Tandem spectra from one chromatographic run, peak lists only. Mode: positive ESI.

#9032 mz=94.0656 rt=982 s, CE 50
BEGIN PEAKS
• 62.025;4
• 71.030;100
• 80.035;27
• 94.066;62
END PEAKS

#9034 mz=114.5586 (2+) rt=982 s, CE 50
BEGIN PEAKS
• 51.494;18
• 57.348;17
• 60.321;17
• 66.276;20
• 69.070;39
• 72.938;28
• 79.055;39
• 82.689;18
• 90.948;17
• 96.081;22
• 125.159;17
• 129.870;17
• 164.354;18
• 177.435;19
• 221.689;100
• 224.489;18
END PEAKS

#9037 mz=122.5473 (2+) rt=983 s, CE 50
BEGIN PEAKS
• 63.576;18
• 74.577;21
• 78.552;23
• 81.460;20
• 97.639;18
• 99.731;20
• 100.025;76
• 116.343;18
• 117.181;18
• 118.035;44
• 147.328;19
• 157.565;19
• 175.688;22
• 189.174;23
• 189.834;22
• 221.776;100
END PEAKS

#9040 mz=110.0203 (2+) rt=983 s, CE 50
BEGIN PEAKS
• 50.787;3
• 59.474;3
• 77.999;7
• 81.071;3
• 85.727;3
• 86.007;6
• 87.005;100
• 89.507;5
• 96.010;16
• 98.512;41
• 98.550;2
• 101.314;3
• 107.214;3
• 110.020;8
• 113.964;21
• 131.975;19
• 134.954;3
• 154.990;5
END PEAKS

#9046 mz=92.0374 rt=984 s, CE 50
BEGIN PEAKS
• 52.019;100
• 65.027;20
END PEAKS

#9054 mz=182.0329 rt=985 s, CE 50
BEGIN PEAKS
• 53.905;3
• 56.928;2
• 57.935;2
• 58.954;21
• 61.011;4
• 69.096;3
• 75.027;3
• 93.037;9
• 95.049;5
• 99.980;12
• 116.972;18
• 117.991;100
• 136.001;88
• 139.987;4
• 141.006;17
• 159.017;17
• 161.996;3
END PEAKS

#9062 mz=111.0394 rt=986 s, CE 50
BEGIN PEAKS
• 77.999;8
• 87.005;100
• 88.005;10
• 96.010;19
• 97.010;13
END PEAKS

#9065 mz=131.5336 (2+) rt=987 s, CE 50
BEGIN PEAKS
• 51.332;23
• 51.720;24
• 52.839;34
• 54.481;32
• 74.351;27
• 88.459;26
• 89.728;27
• 97.438;26
• 98.687;30
• 112.173;26
• 114.177;26
• 117.691;28
• 120.930;28
• 141.722;30
• 222.637;100
• 222.650;79
END PEAKS

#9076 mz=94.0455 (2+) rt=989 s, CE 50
BEGIN PEAKS
• 62.025;3
• 71.030;100
• 80.035;30
• 82.538;33
• 91.543;7
• 100.025;3
END PEAKS

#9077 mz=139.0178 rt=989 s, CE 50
BEGIN PEAKS
• 56.966;100
• 67.990;37
• 80.948;59
• 87.059;38
• 121.101;44
END PEAKS

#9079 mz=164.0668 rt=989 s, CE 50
BEGIN PEAKS
• 82.014;14
• 100.025;100
• 105.034;22
• 105.070;2
• 118.035;56
• 123.041;14
• 141.050;10
END PEAKS

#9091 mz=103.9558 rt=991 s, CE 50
BEGIN PEAKS
• 58.066;100
• 58.906;13
• 60.081;81
• 62.930;79
END PEAKS

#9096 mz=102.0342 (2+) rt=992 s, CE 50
BEGIN PEAKS
• 55.055;2
• 56.966;6
• 59.061;100
• 60.045;7
• 60.064;3
• 60.082;3
• 74.061;10
• 79.018;7
• 88.024;8
• 90.526;2
END PEAKS

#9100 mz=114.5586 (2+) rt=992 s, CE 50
BEGIN PEAKS
• 52.964;19
• 57.914;20
• 60.331;19
• 60.785;19
• 67.231;17
• 69.070;58
• 72.081;32
• 72.938;52
• 79.055;58
• 87.941;19
• 96.081;56
• 147.682;23
• 165.304;22
• 222.323;100
END PEAKS

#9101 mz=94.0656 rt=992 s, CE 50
BEGIN PEAKS
• 62.024;4
• 71.030;100
• 80.035;26
• 94.066;65
END PEAKS

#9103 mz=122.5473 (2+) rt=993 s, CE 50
BEGIN PEAKS
• 55.506;18
• 82.899;17
• 85.897;19
• 96.229;17
• 100.025;100
• 107.073;22
• 118.035;38
• 153.065;19
• 169.177;18
• 221.682;67
• 221.696;48
END PEAKS

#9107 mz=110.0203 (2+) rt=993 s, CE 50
BEGIN PEAKS
• 67.055;5
• 77.999;7
• 80.948;4
• 86.007;7
• 87.005;100
• 89.507;9
• 96.010;17
• 98.512;43
• 103.451;3
• 110.020;10
• 113.198;3
• 113.964;26
• 131.974;15
• 153.683;4
• 154.990;3
• 174.291;3
• 189.704;4
• 211.122;3
END PEAKS

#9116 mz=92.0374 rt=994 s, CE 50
BEGIN PEAKS
• 52.019;100
• 65.027;11
• 65.039;13
• 92.037;12
END PEAKS

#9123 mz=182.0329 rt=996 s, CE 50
BEGIN PEAKS
• 58.954;22
• 75.027;6
• 93.037;7
• 95.050;4
• 99.980;14
• 116.972;16
• 117.991;87
• 119.980;3
• 136.001;100
• 139.988;5
• 141.006;18
• 159.017;18
END PEAKS

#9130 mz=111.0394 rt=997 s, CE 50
BEGIN PEAKS
• 61.997;3
• 70.066;5
• 74.007;3
• 77.999;4
• 87.005;100
• 88.005;11
• 96.010;26
• 97.010;10
END PEAKS

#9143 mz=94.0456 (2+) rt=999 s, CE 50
BEGIN PEAKS
• 62.025;3
• 71.030;100
• 80.035;30
• 82.538;32
• 91.543;5
• 94.046;6
• 100.025;5
• 118.035;2
END PEAKS

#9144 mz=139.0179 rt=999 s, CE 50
BEGIN PEAKS
• 53.038;52
• 56.965;100
• 67.027;46
• 77.896;48
• 80.948;71
• 90.077;54
• 97.076;49
END PEAKS

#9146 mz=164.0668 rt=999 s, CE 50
BEGIN PEAKS
• 57.976;2
• 68.071;2
• 80.948;3
• 82.014;16
• 100.025;100
• 105.034;21
• 105.070;2
• 116.051;2
• 118.035;51
• 123.040;15
• 132.838;2
• 141.051;10
END PEAKS

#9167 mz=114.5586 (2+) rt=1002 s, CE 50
BEGIN PEAKS
• 50.883;25
• 63.090;30
• 68.134;31
• 69.071;32
• 72.081;47
• 72.938;24
• 78.335;29
• 79.055;76
• 80.027;24
• 96.081;72
• 99.425;26
• 122.723;26
• 157.741;27
• 191.463;27
• 222.628;30
• 222.642;100
• 222.652;52
• 227.724;28
END PEAKS

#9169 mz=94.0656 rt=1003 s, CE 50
BEGIN PEAKS
• 62.024;3
• 71.030;100
• 80.035;35
• 94.066;93
END PEAKS

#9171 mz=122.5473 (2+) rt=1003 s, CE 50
BEGIN PEAKS
• 60.586;18
• 69.959;18
• 70.748;18
• 70.788;17
• 70.848;24
• 76.333;17
• 100.025;100
• 110.929;20
• 160.870;21
• 178.886;22
• 187.850;18
• 210.587;23
• 222.632;69
• 222.646;51
END PEAKS

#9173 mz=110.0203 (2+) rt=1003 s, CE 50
BEGIN PEAKS
• 50.244;3
• 52.252;3
• 67.055;6
• 77.999;8
• 86.007;8
• 86.506;4
• 87.005;100
• 89.507;3
• 96.010;19
• 97.276;3
• 98.512;38
• 110.020;5
• 113.964;23
• 123.822;3
• 131.974;13
• 152.634;4
• 206.569;3
• 214.882;4
END PEAKS

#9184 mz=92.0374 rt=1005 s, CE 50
BEGIN PEAKS
• 52.019;100
• 64.019;9
• 65.027;16
END PEAKS

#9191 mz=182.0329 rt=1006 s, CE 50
BEGIN PEAKS
• 51.063;3
• 53.039;5
• 58.954;21
• 73.992;3
• 79.021;4
• 86.977;3
• 93.037;9
• 95.049;10
• 99.980;14
• 116.972;20
• 117.991;93
• 136.001;100
• 141.007;20
• 144.112;3
• 159.017;13
END PEAKS

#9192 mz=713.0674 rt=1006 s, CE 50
BEGIN PEAKS
• 80.948;85
• 173.202;69
• 230.877;65
• 232.840;69
• 273.026;70
• 304.011;77
• 647.213;100
END PEAKS

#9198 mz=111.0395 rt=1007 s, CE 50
BEGIN PEAKS
• 70.066;7
• 77.999;9
• 87.005;100
• 87.999;3
• 88.005;16
• 96.010;11
• 97.010;12
• 99.977;3
END PEAKS

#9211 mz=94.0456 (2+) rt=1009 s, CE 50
BEGIN PEAKS
• 62.024;7
• 71.030;100
• 73.532;3
• 80.035;29
• 82.538;31
• 91.543;6
• 94.046;5
• 100.025;5
• 118.035;2
END PEAKS

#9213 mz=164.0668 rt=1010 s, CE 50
BEGIN PEAKS
• 80.948;3
• 82.014;17
• 100.025;100
• 105.034;27
• 118.035;49
• 123.040;12
• 141.051;8
• 141.946;3
• 150.153;3
END PEAKS

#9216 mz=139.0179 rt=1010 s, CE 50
BEGIN PEAKS
• 56.966;56
• 80.948;100
• 98.938;58
END PEAKS

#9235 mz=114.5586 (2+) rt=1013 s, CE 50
BEGIN PEAKS
• 50.780;34
• 61.061;35
• 69.070;71
• 71.428;30
• 72.081;39
• 72.393;39
• 72.938;37
• 79.055;73
• 89.456;35
• 96.081;93
• 97.065;49
• 135.191;35
• 158.925;42
• 222.633;82
• 222.646;100
END PEAKS

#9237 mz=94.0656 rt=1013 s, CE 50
BEGIN PEAKS
• 62.024;4
• 71.030;100
• 80.035;38
• 94.066;85
END PEAKS

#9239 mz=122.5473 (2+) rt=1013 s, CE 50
BEGIN PEAKS
• 51.306;24
• 62.603;26
• 72.914;27
• 100.025;100
• 100.411;23
• 107.867;29
• 114.567;25
• 130.877;28
• 222.632;46
• 222.645;57
END PEAKS

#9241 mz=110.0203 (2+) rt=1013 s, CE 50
BEGIN PEAKS
• 50.967;3
• 51.931;3
• 67.055;5
• 77.999;4
• 80.134;4
• 82.066;3
• 86.007;9
• 86.506;4
• 87.005;100
• 96.010;16
• 98.512;31
• 110.020;5
• 113.964;29
• 120.375;4
• 131.974;16
• 152.575;3
• 154.990;7
• 179.537;3
END PEAKS

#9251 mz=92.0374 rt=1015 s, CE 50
BEGIN PEAKS
• 51.972;8
• 52.019;100
• 65.039;11
END PEAKS

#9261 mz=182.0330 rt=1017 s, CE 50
BEGIN PEAKS
• 58.954;23
• 60.980;3
• 77.939;4
• 93.037;8
• 93.858;4
• 95.050;7
• 99.980;13
• 105.045;4
• 116.972;13
• 117.991;100
• 136.001;99
• 141.006;11
• 147.088;3
• 151.986;3
• 159.017;15
• 182.032;4
END PEAKS

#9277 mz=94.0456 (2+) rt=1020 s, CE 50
BEGIN PEAKS
• 62.025;5
• 71.030;100
• 80.035;20
• 82.538;27
• 91.543;5
• 94.046;6
• 100.025;3
END PEAKS

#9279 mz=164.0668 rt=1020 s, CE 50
BEGIN PEAKS
• 82.014;18
• 100.025;100
• 105.034;30
• 118.002;2
• 118.035;52
• 123.041;14
• 125.868;2
• 141.051;10
END PEAKS

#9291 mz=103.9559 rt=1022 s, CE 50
BEGIN PEAKS
• 55.919;18
• 58.066;100
• 60.081;96
• 62.930;46
• 69.065;18
• 85.090;17
END PEAKS

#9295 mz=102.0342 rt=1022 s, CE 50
BEGIN PEAKS
• 56.966;3
• 59.061;100
• 60.045;6
• 60.065;2
• 74.061;11
• 74.097;3
• 79.019;2
• 88.024;2
END PEAKS

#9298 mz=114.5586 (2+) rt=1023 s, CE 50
BEGIN PEAKS
• 53.183;27
• 69.071;57
• 72.081;31
• 79.055;100
• 91.535;22
• 96.081;49
• 97.065;38
• 98.116;23
• 108.819;22
• 112.595;24
• 137.054;25
• 139.914;28
• 150.200;22
• 150.625;22
• 222.631;52
• 222.644;77
END PEAKS

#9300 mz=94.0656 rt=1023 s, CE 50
BEGIN PEAKS
• 62.025;4
• 71.030;100
• 80.035;39
• 94.066;100
END PEAKS

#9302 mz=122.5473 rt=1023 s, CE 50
BEGIN PEAKS
• 61.955;40
• 63.987;43
• 65.893;42
• 94.066;43
• 100.025;100
• 116.077;44
END PEAKS

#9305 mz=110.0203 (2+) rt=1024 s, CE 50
BEGIN PEAKS
• 54.081;4
• 63.352;4
• 63.561;4
• 70.832;4
• 76.241;4
• 77.999;6
• 86.007;5
• 86.506;5
• 87.005;100
• 89.507;3
• 94.971;4
• 96.010;22
• 98.512;39
• 110.020;8
• 113.964;20
• 131.974;17
• 133.758;5
• 141.717;5
END PEAKS

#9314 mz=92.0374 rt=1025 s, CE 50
BEGIN PEAKS
• 52.019;100
• 77.053;11
END PEAKS

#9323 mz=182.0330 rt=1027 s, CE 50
BEGIN PEAKS
• 58.954;21
• 67.945;3
• 74.921;3
• 93.037;7
• 95.050;5
• 99.123;3
• 99.980;8
• 102.852;3
• 102.999;3
• 116.972;7
• 117.991;100
• 136.001;91
• 141.007;13
• 159.017;15
• 170.999;3
• 182.033;3
END PEAKS

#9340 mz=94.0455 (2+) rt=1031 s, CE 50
BEGIN PEAKS
• 62.024;6
• 71.030;100
• 80.035;28
• 82.538;38
• 91.543;5
• 96.045;2
• 100.025;3
• 118.035;2
END PEAKS

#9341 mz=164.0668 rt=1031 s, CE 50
BEGIN PEAKS
• 82.014;13
• 100.025;100
• 105.034;33
• 113.964;3
• 118.035;50
• 123.041;19
• 125.012;3
• 134.890;3
• 141.051;7
END PEAKS

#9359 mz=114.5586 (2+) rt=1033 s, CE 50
BEGIN PEAKS
• 59.967;26
• 60.823;24
• 69.071;54
• 70.760;29
• 71.529;28
• 72.081;78
• 75.402;28
• 79.055;95
• 92.144;26
• 96.081;77
• 97.065;35
• 166.627;27
• 222.315;66
• 222.328;100
END PEAKS

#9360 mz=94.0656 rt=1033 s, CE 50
BEGIN PEAKS
• 62.024;5
• 71.030;100
• 80.035;24
• 94.066;100
END PEAKS

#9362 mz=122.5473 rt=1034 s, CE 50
BEGIN PEAKS
• 100.025;100
• 108.073;36
END PEAKS

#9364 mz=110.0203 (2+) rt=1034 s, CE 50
BEGIN PEAKS
• 53.951;5
• 58.002;4
• 67.891;6
• 84.106;4
• 86.007;7
• 87.005;100
• 89.507;5
• 96.010;18
• 96.013;5
• 98.512;36
• 106.896;5
• 113.964;18
• 131.974;13
• 133.254;5
• 133.894;5
• 138.114;5
• 162.333;4
• 220.174;30
END PEAKS

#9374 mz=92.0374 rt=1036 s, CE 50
BEGIN PEAKS
• 52.019;100
• 65.027;16
END PEAKS

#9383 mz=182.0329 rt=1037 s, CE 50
BEGIN PEAKS
• 58.954;21
• 68.965;4
• 93.037;6
• 95.050;9
• 99.980;17
• 116.972;13
• 117.991;100
• 136.001;94
• 140.852;4
• 141.006;18
• 159.017;18
• 166.986;6
END PEAKS

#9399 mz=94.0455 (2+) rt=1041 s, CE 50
BEGIN PEAKS
• 62.025;4
• 71.030;100
• 80.035;37
• 82.538;35
• 91.543;7
• 100.025;5
END PEAKS

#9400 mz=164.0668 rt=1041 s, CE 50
BEGIN PEAKS
• 82.014;15
• 100.025;100
• 105.034;36
• 113.965;4
• 118.035;52
• 123.041;17
• 141.051;12
• 159.128;5
END PEAKS

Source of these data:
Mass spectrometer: Thermo Q Exactive HF hybrid Orbitrap
Run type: pooled QC
This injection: material: Phytoplankton
Study: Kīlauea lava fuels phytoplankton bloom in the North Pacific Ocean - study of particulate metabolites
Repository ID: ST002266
